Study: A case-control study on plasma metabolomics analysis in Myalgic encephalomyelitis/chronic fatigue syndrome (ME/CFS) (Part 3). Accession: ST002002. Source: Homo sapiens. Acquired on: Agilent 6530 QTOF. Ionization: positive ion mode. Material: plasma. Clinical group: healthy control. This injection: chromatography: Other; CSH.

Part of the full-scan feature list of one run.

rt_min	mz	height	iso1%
5.60	790.565	8.0e3	-
5.60	1581.185	7.3e3	-
5.60	747.575	5.1e3	-
5.60	760.077	5.0e3	-
5.60	524.884	3.6e3	-
5.60	1650.152	2.7e3	-
5.61	230.142	3.7e3	-
5.61	1606.664	3.4e3	144
5.61	1560.136	2.9e3	-
5.61	854.625	2.5e3	-
5.61	950.488	2.3e3	-
5.62	1606.188	5.6e3	86
5.62	848.574	4.0e3	-
5.62	916.559	3.7e3	-
5.62	1237.374	3.5e3	108
5.62	654.600	3.2e3	-
5.62	1332.470	3.1e3	-
5.62	1607.659	3.1e3	-
5.62	1631.174	2.7e3	123
5.62	924.019	2.5e3	-
5.62	625.619	2.5e3	-
5.62	368.422	2.3e3	-
5.63	890.541	1.1e4	73
5.63	552.433	6.7e3	51
5.63	300.145	6.1e3	-
5.63	858.593	6.0e3	64
5.63	927.690	3.4e3	-
5.63	1124.860	3.1e3	74
5.63	831.627	3.0e3	-
5.63	846.628	2.6e3	-
5.63	214.090	2.6e3	-
5.63	1630.196	2.4e3	128
5.63	581.552	2.3e3	-
5.64	868.650	9.8e3	66
5.64	538.518	5.0e3	-
5.64	214.192	3.8e3	-
5.64	1225.374	2.6e3	108
5.65	821.607	5.9e3	-
5.65	1604.184	5.2e3	101
5.65	821.086	5.2e3	-
5.65	230.139	4.5e3	-
5.65	242.122	4.1e3	-
5.65	999.288	3.3e3	92
5.65	435.321	3.3e3	-
5.65	200.075	3.1e3	-
5.65	1628.188	2.9e3	-
5.65	242.225	2.8e3	-
5.65	381.282	2.6e3	-
5.66	1660.160	1.0e4	91
5.66	1556.185	4.6e3	91
5.66	998.287	3.3e3	-
5.66	544.917	2.8e3	-
5.66	1225.905	2.8e3	-
5.66	1542.172	2.6e3	-
5.67	612.182	8.5e3	42
5.67	1618.170	8.5e3	107
5.67	735.593	4.5e3	-
5.67	1213.872	4.3e3	77
5.67	1611.151	3.8e3	67
5.67	1537.146	3.4e3	49
5.68	1607.194	5.0e3	-
5.68	805.594	2.5e3	-
5.68	390.289	2.5e3	-
5.68	1606.670	2.3e3	-
5.69	778.583	3.5e3	-
5.69	508.863	3.4e3	-
5.69	206.092	3.3e3	-
5.69	924.015	3.2e3	-
5.70	819.610	9.9e3	-
5.70	1582.190	8.8e3	83
5.70	1583.671	7.7e3	185
5.70	1594.666	7.5e3	97
5.70	1580.186	6.9e3	-
5.70	798.090	5.2e3	-
5.70	893.556	3.6e3	-
5.70	283.262	3.5e3	-
5.70	566.931	2.9e3	-
5.70	806.077	2.8e3	-
5.70	1412.807	2.6e3	-
5.71	824.568	7.7e3	-
5.71	1230.346	4.3e3	145
5.71	1623.660	3.5e3	111
5.71	1534.179	3.4e3	86
5.71	1626.180	2.9e3	-
5.71	1024.532	2.9e3	98
5.71	1288.377	2.4e3	-
5.71	1259.328	2.3e3	142
5.72	1600.204	1.1e4	33
5.72	868.539	9.7e3	41
5.72	1652.129	5.8e3	113
5.72	825.582	5.4e3	-
5.72	1308.468	4.3e3	63
5.72	904.693	3.1e3	-
5.72	941.705	2.8e3	-
5.72	1409.304	2.7e3	100
5.72	166.102	2.4e3	-
5.72	850.573	2.4e3	-
5.72	927.510	2.4e3	-
5.73	1578.159	4.7e3	-
5.73	739.548	2.7e3	-
